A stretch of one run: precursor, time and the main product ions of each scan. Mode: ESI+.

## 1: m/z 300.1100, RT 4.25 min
[268.0817,999]
[212.0872,151]
[269.0844,145]
[184.0888,65]
[286.0953,51]
[213.0883,21]
[270.0895,19]
[185.0936,15]
[287.0970,12]

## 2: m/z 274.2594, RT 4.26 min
[274.2590,999]
[256.2467,220]
[88.0399,97]
[106.0545,77]
[230.2283,55]
[102.0593,42]
[191.0639,37]
[257.2505,22]
[70.0263,22]
[204.0718,16]
[212.2213,12]
[179.0611,12]

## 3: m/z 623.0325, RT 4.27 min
[623.0316,999]
[540.0040,886]
[477.9850,351]
[558.0150,301]
[393.9633,204]
[475.9884,192]
[455.9830,189]
[413.9699,129]
[331.9429,117]
[415.9659,112]
[541.0046,96]
[351.9500,83]
[289.9293,64]
[457.9785,58]
[353.9442,48]
[478.9872,47]
[373.9565,43]
[290.9136,41]

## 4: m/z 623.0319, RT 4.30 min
[623.0320,999]
[540.0037,862]
[477.9858,365]
[558.0156,266]
[475.9896,201]
[393.9629,200]
[455.9827,181]
[415.9663,123]
[413.9706,119]
[331.9426,101]
[541.0068,99]
[351.9500,91]
[289.9291,62]
[457.9782,54]
[395.9583,46]
[478.9832,45]
[269.9213,44]
[353.9468,44]

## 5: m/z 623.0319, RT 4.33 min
[623.0321,999]
[540.0035,923]
[477.9851,368]
[558.0147,326]
[393.9634,220]
[475.9893,215]
[455.9819,182]
[415.9664,132]
[413.9705,119]
[331.9431,112]
[541.0046,112]
[289.9289,88]
[351.9505,67]
[457.9788,61]
[353.9456,56]
[373.9541,48]
[291.9243,44]
[395.9582,42]

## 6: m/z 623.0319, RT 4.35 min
[623.0312,999]
[540.0037,918]
[477.9843,349]
[558.0143,299]
[393.9625,241]
[475.9902,228]
[455.9832,173]
[413.9697,136]
[415.9653,132]
[331.9429,120]
[541.0057,108]
[351.9491,69]
[289.9297,67]
[457.9778,60]
[329.9482,49]
[269.9212,49]
[373.9553,48]
[290.9123,47]

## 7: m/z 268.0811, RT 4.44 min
[268.0814,999]
[184.0895,560]
[212.0868,505]
[185.0928,86]
[213.0905,62]
[240.0850,23]
[196.0897,20]
[156.0546,14]
[168.0560,7]

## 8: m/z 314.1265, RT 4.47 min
[268.0816,999]
[269.0851,167]
[212.0874,107]
[286.0934,53]
[184.0898,45]
[270.0880,19]
[213.0909,16]
[240.0848,11]

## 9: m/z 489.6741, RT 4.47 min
[342.1070,999]
[333.1020,338]
[328.0910,306]
[489.6737,140]
[343.1094,115]
[314.0746,110]
[268.0818,82]
[319.0854,74]
[334.1037,38]
[329.0935,28]
[344.1043,25]
[388.0984,23]
[305.0689,18]
[269.0851,13]
[315.0768,11]
[333.2898,11]

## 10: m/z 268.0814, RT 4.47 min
[268.0814,999]
[184.0896,762]
[212.0871,594]
[185.0926,97]
[213.0903,87]
[196.0907,24]
[240.0847,22]
[156.0554,20]
[168.0565,8]
[214.0949,8]

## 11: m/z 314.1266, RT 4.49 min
[268.0816,999]
[269.0850,166]
[212.0873,104]
[286.0935,53]
[184.0896,42]
[270.0879,21]
[213.0906,16]

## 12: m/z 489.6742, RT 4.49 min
[342.1071,999]
[333.1018,357]
[328.0906,294]
[489.6735,159]
[343.1099,116]
[314.0742,106]
[268.0819,77]
[319.0853,70]
[334.1041,37]
[329.0937,28]
[344.1046,23]
[388.0986,23]
[305.0688,21]
[269.0848,14]
[315.0768,11]

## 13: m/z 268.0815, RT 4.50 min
[268.0813,999]
[184.0895,737]
[212.0871,603]
[185.0928,98]
[213.0904,84]
[196.0909,26]
[156.0551,23]
[240.0845,22]
[214.0950,10]
[168.0559,8]
[186.0964,8]

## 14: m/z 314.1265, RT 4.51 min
[268.0815,999]
[269.0851,161]
[212.0873,117]
[286.0934,62]
[184.0898,48]
[270.0877,19]
[213.0907,18]
[240.0845,10]
[287.0966,10]

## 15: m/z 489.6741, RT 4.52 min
[342.1068,999]
[328.0903,324]
[333.1017,262]
[314.0740,156]
[343.1107,112]
[268.0812,95]
[489.6730,85]
[319.0860,70]
[329.0927,42]
[334.1032,31]
[388.0981,30]
[344.1062,19]
[269.0845,18]
[316.0746,17]
[286.0952,17]
[305.0700,17]
[335.0976,13]
[370.0881,12]

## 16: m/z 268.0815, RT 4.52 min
[268.0814,999]
[184.0897,786]
[212.0871,660]
[213.0909,117]
[185.0933,105]
[156.0544,34]
[196.0915,27]
[240.0850,23]
[168.0534,15]
[157.0607,9]
[167.0493,9]
[214.0925,8]

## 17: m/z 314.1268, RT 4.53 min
[268.0816,999]
[269.0854,174]
[212.0874,111]
[286.0934,64]
[184.0892,43]
[213.0896,23]
[270.0876,21]
[240.0847,12]

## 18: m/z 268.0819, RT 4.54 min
[268.0814,999]
[212.0876,772]
[184.0898,669]
[213.0921,127]
[185.0939,84]
[156.0557,46]
[196.0890,32]
[95.0517,27]
[168.0561,26]
[240.0818,20]

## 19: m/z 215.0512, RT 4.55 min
[212.0896,999]
[190.0619,737]
[184.0867,682]
[213.0910,551]

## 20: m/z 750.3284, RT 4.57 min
[336.1100,999]
[437.1884,332]
[337.1126,187]
[438.1913,65]
[338.1157,38]

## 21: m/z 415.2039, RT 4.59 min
[119.0550,999]
[107.0538,190]
[135.0529,158]
[120.0584,129]
[133.0353,56]
[91.0192,47]
[115.0233,28]
[87.0096,27]

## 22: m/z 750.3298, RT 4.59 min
[336.1097,999]
[437.1882,339]
[337.1132,249]
[438.1948,127]
[439.1938,28]
[338.1170,21]

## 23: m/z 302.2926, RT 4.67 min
[302.2925,999]
[284.2807,192]
[88.0399,125]
[106.0550,53]
[70.0263,39]

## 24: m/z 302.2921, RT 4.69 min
[302.2921,999]
[284.2799,162]
[88.0426,48]
[106.0547,48]
[70.0265,43]
[102.0583,41]
[282.2244,29]

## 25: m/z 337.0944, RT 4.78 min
[308.0758,999]
[256.2470,550]

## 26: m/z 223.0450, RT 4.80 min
[208.9922,999]
[190.9805,628]
[207.0128,608]
[73.0082,249]
[208.0131,142]
[150.9958,124]
[210.9881,119]
[191.9765,108]

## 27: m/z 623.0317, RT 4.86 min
[623.0318,999]
[540.0040,897]
[477.9850,321]
[558.0154,281]
[475.9894,225]
[393.9637,212]
[455.9819,188]
[413.9702,133]
[415.9655,120]
[331.9423,105]
[541.0079,90]
[351.9501,76]
[289.9293,59]
[457.9778,48]
[269.9215,45]
[125.9622,44]
[291.9247,42]
[395.9595,39]

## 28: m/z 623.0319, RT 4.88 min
[623.0315,999]
[540.0035,876]
[477.9847,342]
[558.0153,288]
[393.9628,196]
[455.9835,169]
[475.9905,167]
[415.9648,134]
[413.9705,127]
[541.0052,106]
[331.9434,94]
[351.9504,78]
[289.9289,58]
[457.9771,51]
[353.9454,48]
[269.9209,45]
[290.9131,38]
[373.9576,37]

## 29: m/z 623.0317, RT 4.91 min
[623.0319,999]
[540.0041,843]
[477.9854,317]
[558.0153,259]
[393.9631,204]
[475.9897,191]
[455.9823,164]
[415.9654,133]
[413.9701,128]
[541.0058,102]
[331.9430,92]
[351.9503,87]
[457.9775,61]
[289.9294,57]
[269.9226,40]
[291.9256,39]
[287.9342,39]
[559.0168,38]

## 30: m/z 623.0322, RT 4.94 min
[623.0322,999]
[540.0034,894]
[477.9846,365]
[558.0156,297]
[393.9630,214]
[475.9895,190]
[455.9820,168]
[415.9654,148]
[413.9688,140]
[331.9433,123]
[541.0058,100]
[351.9500,92]
[289.9303,57]
[457.9777,57]
[291.9252,48]
[353.9437,46]
[287.9338,43]
[290.9135,42]

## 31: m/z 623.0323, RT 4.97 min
[623.0314,999]
[540.0034,837]
[477.9854,359]
[558.0148,276]
[393.9623,209]
[475.9888,202]
[455.9831,171]
[415.9651,134]
[413.9709,119]
[331.9413,116]
[541.0063,96]
[289.9294,88]
[351.9499,83]
[457.9776,60]
[353.9458,44]
[125.9621,42]
[373.9568,42]
[269.9218,42]

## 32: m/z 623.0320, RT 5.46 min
[623.0321,999]
[540.0038,921]
[477.9858,348]
[558.0151,288]
[475.9895,199]
[393.9633,192]
[455.9837,182]
[413.9704,136]
[415.9651,123]
[541.0060,116]
[331.9418,108]
[351.9498,82]
[289.9295,63]
[457.9791,53]
[269.9218,49]
[329.9472,45]
[287.9329,42]
[353.9469,42]

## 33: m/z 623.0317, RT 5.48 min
[623.0319,999]
[540.0034,851]
[477.9854,302]
[558.0146,262]
[393.9631,194]
[475.9883,178]
[455.9834,161]
[413.9691,115]
[415.9656,110]
[541.0082,92]
[331.9417,89]
[351.9505,79]
[289.9297,75]
[457.9780,61]
[353.9451,50]
[125.9618,42]
[478.9808,41]
[291.9243,40]

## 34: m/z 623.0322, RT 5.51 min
[623.0325,999]
[540.0038,882]
[477.9844,337]
[558.0145,291]
[475.9897,206]
[393.9630,203]
[455.9820,169]
[413.9702,126]
[415.9657,126]
[331.9424,120]
[541.0070,99]
[351.9512,72]
[289.9294,63]
[457.9778,59]
[373.9556,58]
[353.9455,54]
[269.9235,47]
[125.9617,46]

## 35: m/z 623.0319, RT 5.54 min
[623.0321,999]
[540.0043,817]
[477.9851,348]
[558.0159,286]
[475.9895,212]
[393.9628,207]
[455.9825,185]
[415.9666,132]
[413.9696,123]
[331.9424,102]
[541.0079,99]
[351.9498,78]
[289.9295,68]
[353.9458,57]
[457.9778,57]
[269.9229,50]
[395.9593,46]
[290.9150,45]

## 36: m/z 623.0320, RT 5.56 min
[623.0319,999]
[540.0040,868]
[477.9856,316]
[558.0148,281]
[393.9633,179]
[455.9823,174]
[475.9884,168]
[413.9707,111]
[415.9663,106]
[331.9423,102]
[541.0063,78]
[351.9500,65]
[289.9293,54]
[353.9469,42]
[457.9794,41]
[373.9554,41]
[287.9337,38]
[333.9389,38]

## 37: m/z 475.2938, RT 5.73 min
[307.0959,999]
[251.0290,919]
[363.1629,669]
[252.0346,222]
[364.1643,210]
[308.0994,200]
[419.2301,62]

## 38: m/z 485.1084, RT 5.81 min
[485.1077,999]
[283.2506,47]

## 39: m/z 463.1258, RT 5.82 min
[299.0481,999]
[225.0242,925]
[223.0454,600]
[300.0518,260]
[281.0353,211]
[226.0250,200]
[284.9970,131]
[224.0488,116]
[301.0453,102]
[167.0332,97]
[207.0138,92]
[227.0213,87]
[283.0198,74]
[208.0114,61]
[266.9930,60]
[282.0338,57]
[355.0545,54]
[149.0164,45]

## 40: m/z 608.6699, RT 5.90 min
[608.6689,999]
[296.3172,206]
[352.3850,182]
[590.6580,93]
[353.3881,53]
[324.3628,37]

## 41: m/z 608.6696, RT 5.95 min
[608.6702,999]
[352.3825,213]
[296.3195,161]
[590.6619,120]
[353.2574,55]
[297.3200,52]
[356.3741,52]
[353.3942,43]
[266.9908,37]

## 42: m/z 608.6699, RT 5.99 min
[608.6704,999]
[352.3822,154]
[296.3172,121]
[590.6589,48]
[353.3941,32]
[338.3640,28]

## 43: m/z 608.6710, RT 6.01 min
[608.6710,999]
[352.3834,186]
[296.3165,151]
[590.6637,77]
[353.3854,59]
[297.3238,49]
[591.6677,30]
[184.0468,28]

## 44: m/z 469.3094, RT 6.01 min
[469.3070,999]
[368.3423,221]
[311.2802,93]
[369.3492,81]
[353.2561,59]
[80.9104,52]

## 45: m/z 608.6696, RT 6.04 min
[608.6694,999]
[352.3836,202]
[296.3198,97]
[353.3847,68]
[590.6588,54]
[297.3265,43]
[591.5604,25]

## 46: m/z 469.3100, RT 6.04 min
[469.3069,999]
[368.3436,174]
[311.2776,170]
[369.3494,69]
[102.0574,54]

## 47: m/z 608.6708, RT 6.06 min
[608.6721,999]
[296.3177,245]
[352.3836,176]
[353.3867,48]
[300.3065,30]
[590.6589,29]
[591.6634,21]

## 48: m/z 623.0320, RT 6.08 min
[623.0317,999]
[540.0040,932]
[477.9847,386]
[558.0142,308]
[393.9630,211]
[475.9893,199]
[455.9821,177]
[413.9698,154]
[415.9661,136]
[331.9426,126]
[541.0062,115]
[351.9506,84]
[457.9776,71]
[269.9212,45]
[289.9292,44]
[478.9849,44]
[287.9350,44]
[353.9457,43]

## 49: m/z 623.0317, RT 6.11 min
[623.0319,999]
[540.0040,850]
[477.9846,309]
[558.0153,282]
[475.9879,200]
[393.9635,195]
[455.9814,158]
[415.9662,122]
[413.9691,119]
[331.9425,107]
[541.0066,92]
[351.9513,68]
[289.9282,61]
[457.9775,51]
[291.9234,40]
[559.0181,40]
[353.9474,39]
[395.9581,38]

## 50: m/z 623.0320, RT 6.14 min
[623.0319,999]
[540.0042,849]
[477.9855,314]
[558.0156,303]
[393.9627,202]
[475.9897,193]
[455.9821,172]
[413.9684,134]
[415.9662,111]
[541.0064,104]
[331.9424,104]
[351.9495,68]
[457.9793,64]
[289.9297,58]
[353.9461,44]
[395.9590,42]
[269.9204,38]
[290.9132,38]

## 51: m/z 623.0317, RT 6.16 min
[623.0322,999]
[540.0040,916]
[477.9845,392]
[558.0146,296]
[393.9629,222]
[475.9897,220]
[455.9817,192]
[541.0076,119]
[331.9422,113]
[415.9649,108]
[413.9684,107]
[351.9505,76]
[289.9296,71]
[457.9776,57]
[290.9129,46]
[395.9595,44]
[559.0183,42]
[287.9327,42]

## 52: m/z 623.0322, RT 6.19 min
[623.0318,999]
[540.0036,874]
[477.9857,329]
[558.0144,300]
[475.9889,230]
[393.9625,207]
[455.9822,164]
[413.9705,131]
[415.9656,130]
[541.0071,115]
[331.9426,114]
[351.9523,70]
[289.9295,68]
[457.9779,55]
[353.9449,44]
[291.9238,43]
[287.9330,43]
[329.9467,42]

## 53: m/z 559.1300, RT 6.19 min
[559.1285,999]
[357.0570,63]
[223.0460,45]
[225.0319,40]
[301.0440,29]
[284.9980,22]

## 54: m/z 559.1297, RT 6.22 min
[559.1284,999]
[357.0609,79]
[223.0443,42]
[301.0491,39]
[225.0244,34]
[286.9970,32]
[299.0457,31]
[268.9793,25]
[225.0442,24]
[358.0583,23]
[283.0336,16]
[224.0460,14]
[301.1970,14]
[355.0559,14]
[285.9950,14]
[283.2443,14]
[226.0242,13]
[356.0579,13]

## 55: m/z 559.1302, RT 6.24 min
[559.1288,999]
[357.0604,66]
[301.0480,66]
[225.0448,48]
[223.0459,40]
[358.0532,34]
[224.0476,31]
[227.0213,25]
[300.0481,25]
[286.9904,24]
[226.0342,23]
[299.0470,23]
[268.9814,22]
[356.0621,22]
[301.1981,17]
[285.9977,16]
[302.2057,16]

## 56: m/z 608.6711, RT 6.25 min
[608.6708,999]
[296.3181,217]
[352.3837,155]
[353.3842,62]
[590.6583,59]
[297.3199,40]
[591.6613,33]
[300.3131,26]
[356.3786,24]
[606.3929,20]

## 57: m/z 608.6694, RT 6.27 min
[608.6703,999]
[296.3172,279]
[352.3841,183]
[353.3881,77]
[590.6595,56]
[591.6600,55]
[297.3253,47]
[300.3107,44]
[606.3868,18]
[338.3658,16]
[356.3854,15]

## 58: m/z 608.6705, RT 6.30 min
[608.6708,999]
[296.3184,200]
[352.3842,175]
[353.3852,67]
[590.6568,60]
[297.3226,56]
[356.3758,29]
[282.2968,22]
[591.6696,21]
[300.3150,18]
[357.3788,14]
[324.3515,13]

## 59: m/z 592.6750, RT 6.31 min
[592.6750,999]
[310.3014,37]
[312.3103,27]
[283.2487,27]

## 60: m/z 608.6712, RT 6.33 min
[608.6707,999]
[296.3169,213]
[352.3847,199]
[590.6600,67]
[353.3857,59]
[297.3197,42]
[591.6686,25]
[300.3165,23]
[356.3804,23]
[325.3526,15]
[606.3905,13]
[301.3176,12]
[298.3198,11]

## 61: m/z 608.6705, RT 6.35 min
[608.6700,999]
[296.3186,211]
[352.3842,189]
[297.3199,72]
[590.6578,64]
[353.3896,62]
[356.3792,39]
[300.3133,35]
[324.3500,30]
[591.6663,26]
[301.3192,22]
[592.6611,20]
[354.3943,11]
[80.9105,10]
[338.3619,9]
[423.2823,9]

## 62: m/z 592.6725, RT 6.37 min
[592.6765,999]
[284.3224,24]

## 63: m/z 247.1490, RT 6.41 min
[124.0570,999]
[148.0607,350]
[165.0877,168]
[107.0287,109]
[125.0627,60]
[189.0931,60]
[83.0231,53]
[149.0639,43]

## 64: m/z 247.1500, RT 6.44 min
[124.0574,999]
[148.0609,236]
[165.0902,150]
[83.0233,48]
[189.0925,45]
[125.0590,43]

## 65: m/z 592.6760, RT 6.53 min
[592.6763,999]
[285.0048,20]
[340.3839,18]
[589.3731,17]

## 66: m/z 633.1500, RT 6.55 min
[633.1496,999]
[356.0606,71]
[301.0448,62]
[299.0479,60]
[284.9939,56]
[355.0623,53]
[357.0519,44]
[352.3790,41]
[225.0244,41]
[324.3486,38]
[281.0433,35]
[285.9944,34]
[373.0929,31]
[223.0445,30]
[308.3259,27]
[300.0604,25]
[287.0006,24]
[358.0607,23]

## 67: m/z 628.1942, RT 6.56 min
[355.0599,999]
[299.0493,568]
[371.0894,319]
[223.0459,296]
[284.9953,283]
[356.0624,272]
[359.0189,260]
[225.0252,250]
[357.0573,215]
[281.0370,150]
[300.0524,149]
[341.0052,136]
[625.0363,134]
[429.0825,132]
[372.0939,104]
[224.0461,103]
[285.9948,99]
[297.0708,89]

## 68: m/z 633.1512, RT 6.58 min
[633.1503,999]
[357.0616,95]
[355.0581,66]
[356.0623,50]
[299.0522,42]
[286.9904,39]
[225.0357,39]
[223.0455,36]
[301.0489,34]
[300.0469,32]
[284.9961,30]
[361.0164,29]
[359.0165,26]
[224.0416,24]
[374.0868,19]
[352.3802,19]
[227.0227,18]
[268.9823,17]

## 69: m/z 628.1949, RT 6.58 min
[355.0602,999]
[223.0448,528]
[299.0497,486]
[284.9965,419]
[356.0610,341]
[225.0241,318]
[359.0206,258]
[371.0931,198]
[357.0594,183]
[300.0498,127]
[281.0359,125]
[266.9827,109]
[224.0454,104]
[360.0190,92]
[429.0836,91]
[373.0875,79]
[297.0678,78]
[73.0085,77]

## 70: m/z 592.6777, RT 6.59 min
[592.6748,999]
[355.0576,87]
[299.0484,73]
[284.9982,64]
[357.0582,27]
[239.0786,26]
[418.9875,21]
[210.1263,20]
[589.4179,20]
[73.0081,19]
[167.0310,18]
[356.0638,17]

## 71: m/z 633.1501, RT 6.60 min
[633.1499,999]
[357.0603,89]
[299.0495,72]
[355.0603,65]
[223.0449,59]
[225.0406,58]
[300.0471,46]
[301.0492,41]
[356.0598,40]
[286.9966,34]
[361.0198,33]
[284.9958,29]
[373.0901,29]
[224.0446,23]
[352.3826,21]
[358.0605,20]
[324.3519,19]
[362.0149,18]

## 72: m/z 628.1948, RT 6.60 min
[355.0593,999]
[223.0449,492]
[299.0488,449]
[284.9951,342]
[356.0599,323]
[225.0246,252]
[357.0593,207]
[359.0190,202]
[371.0938,166]
[300.0478,128]
[281.0371,109]
[285.9963,103]
[266.9846,101]
[341.0063,96]
[301.0477,86]
[224.0454,85]
[373.0729,77]
[286.9948,76]

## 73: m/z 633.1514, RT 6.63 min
[633.1533,999]
[356.0627,140]
[357.0576,130]
[324.3502,113]
[223.0468,101]
[355.0612,90]
[299.0460,84]
[618.6892,61]
[226.0229,59]
[286.9931,55]
[284.9953,45]
[352.3911,42]
[300.0535,39]
[361.0162,37]
[227.0221,36]
[301.0533,32]
[302.0498,31]
[225.0503,31]

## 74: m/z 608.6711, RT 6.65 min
[608.6700,999]
[296.3182,247]
[352.3837,222]
[590.6590,60]
[353.3881,52]
[297.3242,51]
[591.6642,39]
[356.3798,21]
[338.3679,20]
[300.3134,15]
[354.3889,14]
[324.3536,13]
[592.6632,10]
[282.3000,7]
[606.6885,7]
[284.9951,6]
[298.3236,6]
[357.3842,5]

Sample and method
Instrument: impact HD
Sample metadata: run type: blank
Dataset: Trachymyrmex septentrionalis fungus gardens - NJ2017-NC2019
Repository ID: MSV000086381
